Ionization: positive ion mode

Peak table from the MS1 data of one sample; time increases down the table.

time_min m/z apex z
16.75 579.523 4.1e1 -
16.75 536.486 3.9e1 -
16.75 619.567 2.8e1 -
16.75 511.472 1.8e1 -
16.75 257.133 1.4e1 -
16.76 265.954 5.2e1 -
16.76 229.138 4.1e1 -
16.76 672.597 3.7e1 -
16.76 567.523 3.6e1 -
16.76 670.572 2.4e1 -
16.77 620.573 7.3e1 -
16.77 565.518 4.1e1 -
16.77 401.922 2.0e1 -
16.77 687.627 1.7e1 -
16.77 570.433 1.6e1 -
16.78 564.163 8.0e1 -
16.78 557.066 7.5e1 -
16.78 538.500 6.7e1 -
16.78 632.573 5.3e1 1
16.78 559.063 3.5e1 -
16.78 628.540 3.4e1 -
16.78 591.530 3.0e1 -
16.78 503.078 2.7e1 -
16.78 614.511 2.6e1 -
16.78 504.409 1.7e1 -
16.78 581.138 1.4e1 -
16.78 521.452 1.4e1 -
16.79 634.588 6.1e1 -
16.79 550.505 5.7e1 -
16.79 616.532 5.2e1 -
16.79 558.063 3.6e1 -
16.79 718.668 2.3e1 -
16.79 556.542 2.1e1 -
16.79 803.487 1.8e1 -
16.79 622.425 1.5e1 -
16.79 651.614 2.9e1 -
16.79 580.167 2.7e1 -
16.80 664.629 4.9e1 -
16.80 534.463 3.6e1 -
16.80 631.532 3.1e1 -
